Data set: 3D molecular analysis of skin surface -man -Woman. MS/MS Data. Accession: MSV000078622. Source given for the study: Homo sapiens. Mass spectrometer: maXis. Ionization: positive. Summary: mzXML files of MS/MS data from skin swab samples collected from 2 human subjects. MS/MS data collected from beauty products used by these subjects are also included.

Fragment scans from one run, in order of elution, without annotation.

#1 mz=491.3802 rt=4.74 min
mz: [450.743, 168.104, 489.236, 145.028, 349.012, 489.276, 426.522, 267.108, 309.843, 177.109, 488.279, 249.120, 488.235, 221.139, 386.000, 289.110, 451.931, 147.947, 252.871, 398.925, 402.973, 480.232, 489.348, 201.073, 362.864, 389.951, 422.169, 285.112]
abundance: [100, 69, 68, 56, 54, 53, 48, 46, 46, 45, 45, 44, 43, 41, 40, 39, 39, 38, 38, 38, 38, 38, 38, 37, 37, 37, 37, 36]

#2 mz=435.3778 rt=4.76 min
mz: [433.251, 267.163, 394.992, 412.701, 339.088, 295.194, 406.242, 349.164, 305.063, 124.000, 191.099, 277.181, 294.924, 332.797, 376.980, 275.171, 355.232, 397.218, 119.933, 226.970, 308.226, 320.193, 394.051, 337.182, 133.099, 203.138, 301.352, 401.245]
abundance: [100, 78, 74, 72, 71, 61, 59, 57, 55, 54, 53, 53, 53, 53, 53, 51, 51, 50, 49, 47, 47, 46, 46, 43, 42, 41, 41, 41]

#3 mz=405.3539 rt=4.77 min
mz: [294.057, 267.156, 251.127, 203.106, 389.232, 148.909, 300.013, 387.238, 162.058, 346.919, 111.077, 253.045, 360.181, 403.242, 257.049, 323.205, 365.959, 270.245, 403.141, 364.085, 292.156, 363.189, 403.704, 387.898]
abundance: [100, 86, 76, 75, 71, 68, 68, 64, 63, 61, 59, 59, 59, 59, 54, 54, 54, 53, 51, 47, 46, 42, 32, 14]

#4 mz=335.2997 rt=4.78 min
mz: [333.208, 223.902, 162.010, 248.941, 283.957, 221.041, 105.024, 227.063, 295.228, 192.002, 285.132, 293.215, 333.167, 301.231, 279.748]
abundance: [100, 63, 60, 53, 53, 52, 45, 41, 40, 33, 32, 31, 29, 27, 13]

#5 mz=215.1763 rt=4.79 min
mz: [193.057, 107.114, 183.091, 105.051, 144.040, 150.001, 213.156, 195.025, 185.044, 125.982, 199.086, 174.989]
abundance: [100, 91, 86, 76, 76, 76, 76, 74, 66, 53, 33, 17]

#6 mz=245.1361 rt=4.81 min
mz: [241.779, 107.121, 146.092, 243.164, 174.095, 211.014, 204.095]
abundance: [100, 98, 84, 84, 53, 53, 43]

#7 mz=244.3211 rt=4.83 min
mz: [125.093, 205.995, 228.198, 225.181, 129.113, 205.133, 106.007, 226.009, 149.977]
abundance: [100, 100, 96, 94, 79, 75, 69, 42, 25]

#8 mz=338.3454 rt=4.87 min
mz: [229.047, 115.051, 145.052, 259.861, 131.074, 224.099, 277.139, 276.189, 77.101, 281.782, 126.958, 257.225, 197.114, 301.176, 336.178, 179.082, 199.120, 271.090, 183.101, 259.790, 263.072, 180.956, 133.097, 202.999, 336.682]
abundance: [100, 79, 75, 75, 70, 69, 67, 66, 64, 61, 60, 60, 58, 57, 54, 51, 49, 49, 46, 46, 42, 37, 34, 27, 27]

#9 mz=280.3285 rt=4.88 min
mz: [225.003, 151.149, 178.170, 263.123, 259.265, 278.173, 235.072, 240.062, 152.058, 242.972, 258.973, 233.066, 178.016]
abundance: [100, 72, 63, 59, 58, 58, 53, 53, 49, 44, 42, 34, 13]

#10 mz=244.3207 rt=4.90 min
mz: [201.146, 187.017, 226.249, 241.012, 116.973, 159.963, 222.090, 216.062, 111.973, 190.953, 189.165, 201.118, 242.141, 175.990]
abundance: [100, 94, 94, 85, 83, 83, 83, 81, 77, 74, 72, 64, 62, 21]

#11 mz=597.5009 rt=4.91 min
mz: [265.838, 455.037, 563.312, 507.974, 199.131, 227.136, 512.837, 370.185, 369.141, 285.115, 541.293, 110.975, 488.930, 513.266, 506.257, 562.302, 226.947, 371.043, 559.423, 559.978, 594.916, 107.090, 442.171, 594.994, 245.141, 454.969, 502.089, 305.087]
abundance: [100, 95, 87, 81, 79, 78, 78, 70, 68, 67, 67, 65, 65, 63, 60, 60, 59, 59, 59, 59, 57, 56, 56, 56, 54, 54, 54, 51]

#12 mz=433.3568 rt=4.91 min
mz: [382.311, 431.237, 223.064, 250.910, 365.236, 385.059, 386.974, 415.251, 397.297, 377.251, 376.980, 157.084, 355.188, 385.231, 402.681, 286.912, 419.271, 431.393, 133.086, 406.107, 430.220, 363.174, 201.228, 431.285, 159.030]
abundance: [100, 96, 89, 89, 85, 82, 82, 80, 78, 75, 73, 67, 58, 56, 56, 55, 55, 53, 47, 45, 45, 44, 40, 33, 24]

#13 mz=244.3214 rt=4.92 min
mz: [186.944, 192.170, 201.149, 91.927, 200.098, 89.940, 210.110, 242.280, 223.144, 226.177, 189.085, 213.095, 91.894, 213.068]
abundance: [100, 90, 90, 85, 83, 75, 73, 69, 67, 63, 60, 27, 25, 21]

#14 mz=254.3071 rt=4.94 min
mz: [239.144, 188.094, 224.233, 195.183, 251.844, 208.036, 244.995, 180.017, 194.958, 135.023, 231.956, 137.128, 189.022, 195.094, 192.027, 127.962, 181.156, 236.245, 193.851]
abundance: [100, 60, 56, 55, 53, 48, 48, 47, 47, 44, 42, 35, 33, 33, 32, 30, 30, 28, 20]

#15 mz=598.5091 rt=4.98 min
mz: [470.523, 310.267, 595.353, 433.255, 437.240, 287.006, 483.210, 162.071, 194.040, 376.923, 95.059, 184.071, 575.362, 316.976, 583.307, 473.896, 511.154, 262.985, 394.997, 474.298, 531.226, 177.112, 426.156, 295.126, 578.224, 367.960, 566.197, 367.159]
abundance: [100, 96, 90, 78, 74, 72, 71, 70, 68, 68, 67, 65, 65, 62, 62, 61, 61, 58, 58, 58, 58, 57, 57, 55, 55, 54, 54, 52]

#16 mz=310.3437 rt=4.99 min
mz: [141.090, 118.942, 271.264, 123.116, 153.134, 205.060, 239.086, 262.978, 271.963, 191.113, 273.188, 301.093, 239.141, 276.192, 161.097, 282.160, 294.211, 255.120, 308.192, 274.109, 171.102, 215.188, 288.755, 188.891, 308.737, 90.076]
abundance: [100, 88, 79, 73, 70, 70, 68, 68, 65, 64, 64, 62, 61, 58, 56, 48, 47, 45, 39, 33, 21, 21, 21, 17, 15, 9]

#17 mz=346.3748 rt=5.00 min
mz: [219.863, 190.088, 227.214, 313.182, 192.038, 95.088, 286.077, 306.166, 336.142, 304.153, 119.087, 162.020, 273.099, 344.186, 289.134]
abundance: [100, 95, 95, 95, 91, 89, 89, 89, 87, 85, 78, 71, 71, 42, 29]

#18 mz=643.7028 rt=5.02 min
mz: [627.530, 609.502, 199.125, 636.602, 592.487, 626.515, 606.846, 162.013, 245.138, 337.994, 555.917, 355.221, 623.288, 610.341, 132.982, 559.023, 627.358, 427.006, 495.144, 627.318, 317.131, 565.500, 591.398, 221.083, 255.069, 359.023, 440.240, 628.525]
abundance: [100, 74, 71, 71, 69, 56, 52, 51, 50, 49, 49, 48, 48, 47, 45, 45, 45, 44, 44, 44, 43, 43, 43, 42, 42, 42, 42, 42]

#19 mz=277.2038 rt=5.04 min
mz: [155.106, 275.112, 129.070, 184.893, 160.989, 256.077, 212.207, 260.969, 221.006, 147.125, 241.006, 191.025]
abundance: [100, 96, 91, 91, 89, 85, 83, 78, 76, 65, 63, 57]

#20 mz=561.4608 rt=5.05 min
mz: [415.223, 300.914, 544.325, 462.161, 452.223, 383.187, 437.148, 319.190, 369.232, 99.062, 500.107, 487.269, 545.340, 159.116, 233.969, 489.476, 542.303, 529.301, 283.950, 227.145, 398.222, 387.233, 466.126, 196.102, 227.121, 313.196, 423.257, 558.303]
abundance: [100, 94, 85, 82, 76, 74, 74, 72, 72, 71, 71, 68, 68, 66, 66, 66, 66, 65, 63, 62, 62, 59, 59, 56, 56, 56, 56, 56]

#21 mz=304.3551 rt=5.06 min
mz: [289.174, 286.268, 256.255, 249.136, 244.152, 263.127, 183.085, 247.130, 114.150, 113.057, 239.097, 290.092, 261.963, 206.081]
abundance: [100, 90, 88, 80, 78, 78, 71, 69, 65, 61, 61, 61, 57, 53]

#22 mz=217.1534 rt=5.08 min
mz: [174.058, 174.988, 144.143, 158.076, 149.023, 159.053, 119.085, 128.970, 135.947, 205.904, 153.019, 160.104, 174.134]
abundance: [100, 92, 90, 87, 79, 77, 71, 71, 56, 54, 50, 44, 35]

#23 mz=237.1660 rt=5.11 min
mz: [209.932, 127.111, 213.935, 235.138, 188.960, 218.052, 135.081, 191.041, 185.814, 133.086, 178.018, 175.026, 83.025, 197.953, 177.003, 198.090, 235.207, 144.997, 145.173, 184.844]
abundance: [100, 93, 83, 81, 79, 78, 76, 76, 74, 72, 69, 66, 62, 55, 53, 53, 53, 24, 22, 17]

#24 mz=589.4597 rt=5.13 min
mz: [401.217, 227.128, 553.299, 402.222, 383.207, 415.228, 572.310, 245.129, 571.310, 535.289, 548.306, 389.220, 498.040, 403.228, 367.029, 410.827, 214.120, 259.168, 257.135, 379.294, 383.035, 403.196, 469.332, 495.986, 201.129, 265.157, 387.225, 395.871]
abundance: [100, 84, 72, 56, 41, 41, 40, 31, 29, 24, 20, 20, 19, 19, 18, 18, 18, 17, 16, 15, 15, 15, 15, 15, 14, 14, 14, 14]

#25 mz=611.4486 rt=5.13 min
mz: [344.787, 348.934, 205.071, 534.684, 609.265, 441.259, 469.203, 531.290, 541.478, 543.374, 350.061, 402.262, 459.325, 287.144, 451.225, 522.966, 577.372, 595.309, 249.026, 269.128, 283.153, 473.315, 517.819, 526.298, 602.828, 326.939, 547.663, 277.221]
abundance: [100, 81, 75, 75, 75, 71, 71, 70, 70, 70, 67, 65, 65, 63, 63, 63, 63, 63, 62, 60, 60, 57, 57, 56, 56, 54, 54, 52]

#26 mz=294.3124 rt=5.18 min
mz: [160.132, 247.108, 142.122, 225.988, 242.095, 263.081, 137.003, 160.063, 214.101, 209.940, 91.108, 226.108, 255.918, 291.939, 254.097, 266.182, 278.166, 279.233, 238.056, 274.093, 272.084]
abundance: [100, 29, 27, 26, 26, 26, 24, 24, 24, 23, 22, 22, 22, 21, 21, 21, 20, 19, 17, 13, 9]

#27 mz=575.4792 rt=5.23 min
mz: [415.229, 387.237, 539.314, 369.230, 125.093, 227.126, 557.330, 245.139, 416.270, 558.329, 399.238, 416.234, 482.170, 332.943, 370.211, 512.792, 333.190, 424.806, 422.128, 131.083, 370.365, 171.102, 350.885, 107.082, 564.786, 215.118, 370.246, 386.963]
abundance: [100, 88, 50, 45, 44, 38, 33, 31, 31, 29, 27, 27, 26, 25, 25, 25, 25, 25, 24, 24, 24, 23, 23, 22, 22, 22, 21, 21]

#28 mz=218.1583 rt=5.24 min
mz: [193.018, 135.169, 160.159, 121.113, 205.017, 132.969, 182.084, 146.995]
abundance: [100, 90, 87, 82, 82, 67, 57, 47]

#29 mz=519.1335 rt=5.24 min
mz: [517.307, 498.497, 301.162, 489.516, 248.113, 274.139, 390.147, 517.336, 319.190, 404.988, 277.964, 500.343, 432.989, 456.498, 303.158, 167.105, 499.293, 198.794, 192.115, 207.102, 401.225, 461.242, 484.930, 502.441, 423.081, 444.182, 456.872, 280.991]
abundance: [100, 57, 45, 44, 43, 43, 42, 42, 42, 42, 41, 41, 40, 40, 39, 38, 38, 36, 35, 35, 33, 33, 33, 33, 32, 32, 32, 31]

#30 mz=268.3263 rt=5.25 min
mz: [115.038, 126.949, 211.092, 175.155, 88.047, 141.019, 239.261, 213.109, 199.904, 151.073, 195.028, 125.095, 195.117, 215.848, 233.884, 189.795]
abundance: [100, 95, 95, 91, 85, 78, 78, 72, 69, 59, 57, 55, 50, 33, 24, 9]
